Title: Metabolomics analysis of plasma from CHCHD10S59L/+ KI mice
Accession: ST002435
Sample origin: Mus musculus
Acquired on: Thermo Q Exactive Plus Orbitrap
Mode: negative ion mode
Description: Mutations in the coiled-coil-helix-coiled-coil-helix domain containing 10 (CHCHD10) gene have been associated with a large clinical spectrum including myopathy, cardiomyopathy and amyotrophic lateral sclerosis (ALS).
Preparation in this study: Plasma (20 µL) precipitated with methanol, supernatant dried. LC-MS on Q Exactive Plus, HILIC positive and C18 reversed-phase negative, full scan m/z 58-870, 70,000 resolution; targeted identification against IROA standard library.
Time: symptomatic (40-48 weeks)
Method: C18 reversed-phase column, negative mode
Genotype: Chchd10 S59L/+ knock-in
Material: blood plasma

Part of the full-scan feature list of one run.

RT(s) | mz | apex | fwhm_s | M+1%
746 | 311.180 | 2.0e5 | 17 | -
746 | 417.229 | 1.5e5 | 3 | 25
746 | 323.223 | 1.5e5 | 5 | -
746 | 118.926 | 2.6e5 | 2 | -
746 | 385.200 | 1.4e5 | 3 | 39
747 | 117.918 | 8.6e5 | 9 | -
747 | 291.161 | 5.0e5 | 5 | 21
747 | 555.216 | 4.8e5 | 3 | 38
747 | 445.150 | 4.5e5 | 27 | -
747 | 513.137 | 2.4e5 | 21 | -
747 | 317.213 | 7.3e5 | 3 | 24
747 | 439.133 | 1.5e5 | 16 | -
748 | 431.203 | 2.2e5 | 4 | 31
748 | 363.216 | 6.0e5 | 4 | -
748 | 267.197 | 2.5e5 | 5 | 22
749 | 309.102 | 2.0e5 | 11 | -
749 | 539.287 | 2.4e5 | 4 | 35
749 | 551.293 | 1.5e5 | 4 | -
749 | 118.926 | 2.8e5 | 2 | -
749 | 483.306 | 2.6e5 | 3 | 21
750 | 393.227 | 8.1e5 | 3 | 24
750 | 369.228 | 1.8e5 | 3 | -
750 | 407.204 | 3.9e5 | 5 | 21
750 | 461.214 | 3.0e5 | 3 | 35
750 | 443.302 | 2.0e5 | 10 | -
750 | 475.191 | 1.6e5 | 6 | -
751 | 146.960 | 6.3e5 | 20 | -
751 | 501.301 | 3.5e5 | 3 | 31
751 | 650.261 | 3.6e5 | 7 | -
751 | 718.248 | 1.6e5 | 6 | 34
751 | 241.145 | 1.7e5 | 3 | -
752 | 117.918 | 8.8e5 | 5 | -
752 | 114.933 | 5.1e5 | 24 | -
752 | 328.904 | 4.4e5 | 115 | -
752 | 145.050 | 3.6e5 | 26 | -
752 | 223.110 | 1.7e5 | 7 | -
752 | 516.280 | 1.4e5 | 9 | -
753 | 118.926 | 3.0e5 | 4 | -
753 | 281.213 | 2.2e5 | 3 | -
753 | 243.160 | 2.1e5 | 4 | -
754 | 431.203 | 3.3e5 | 4 | 20
754 | 499.191 | 1.7e5 | 4 | 28
754 | 363.216 | 8.6e5 | 4 | 23
754 | 297.208 | 3.3e5 | 3 | 20
754 | 267.197 | 3.0e5 | 3 | -
754 | 118.926 | 2.6e5 | 1 | -
755 | 385.260 | 7.9e5 | 4 | 26
755 | 374.907 | 2.0e5 | 35 | -
755 | 407.242 | 2.0e5 | 4 | -
756 | 115.932 | 1.5e5 | 3 | -
756 | 115.907 | 1.8e5 | 1 | -
756 | 373.224 | 1.5e5 | 3 | -
757 | 261.044 | 5.5e5 | 31 | 14
757 | 335.060 | 3.6e5 | 11 | -
757 | 355.250 | 2.1e5 | 5 | -
757 | 464.879 | 1.5e5 | 55 | -
757 | 529.281 | 8.0e5 | 3 | 34
758 | 293.213 | 8.6e5 | 8 | 20
758 | 114.933 | 5.6e5 | 5 | -
758 | 243.947 | 1.9e5 | 109 | -
759 | 114.989 | 2.0e5 | 21 | -
759 | 100.925 | 3.0e5 | 22 | -
760 | 304.084 | 3.5e5 | 10 | -
760 | 407.203 | 1.8e5 | 3 | 20
760 | 339.216 | 3.0e5 | 3 | 21
760 | 279.128 | 2.7e5 | 16 | -
760 | 498.290 | 1.8e5 | 6 | -
760 | 537.167 | 1.7e5 | 2 | -
761 | 401.193 | 5.6e5 | 3 | 21
761 | 619.290 | 3.0e5 | 31 | -
761 | 463.164 | 1.4e5 | 2 | -
761 | 315.255 | 3.5e5 | 4 | 21
761 | 469.180 | 2.3e5 | 3 | 27
761 | 255.197 | 1.9e5 | 5 | -
763 | 513.273 | 5.4e5 | 7 | -
763 | 146.923 | 1.6e5 | 50 | -
763 | 580.257 | 2.3e5 | 7 | -
764 | 146.960 | 5.8e5 | 13 | -
764 | 321.205 | 3.9e5 | 3 | 20
764 | 300.903 | 1.5e5 | 51 | -
765 | 229.181 | 2.0e5 | 16 | -
765 | 269.213 | 7.3e5 | 4 | -
765 | 337.200 | 1.6e5 | 2 | -
765 | 315.057 | 7.0e5 | 3 | -
765 | 317.054 | 4.8e5 | 3 | 19
765 | 585.162 | 3.0e5 | 3 | 30
765 | 659.166 | 2.1e5 | 4 | -
765 | 445.175 | 1.6e5 | 3 | -
766 | 449.187 | 5.4e5 | 3 | 26
766 | 377.187 | 3.4e5 | 2 | -
766 | 661.446 | 2.8e5 | 2 | 41
766 | 419.154 | 2.7e5 | 2 | 27
766 | 411.216 | 2.3e5 | 3 | 29
766 | 653.149 | 1.8e5 | 3 | 42
766 | 639.464 | 1.5e5 | 2 | 57
766 | 337.239 | 1.4e5 | 6 | -
766 | 517.174 | 4.7e5 | 3 | 31
766 | 301.218 | 3.1e5 | 3 | -
766 | 591.179 | 4.3e5 | 3 | -
766 | 255.197 | 3.5e5 | 3 | 17
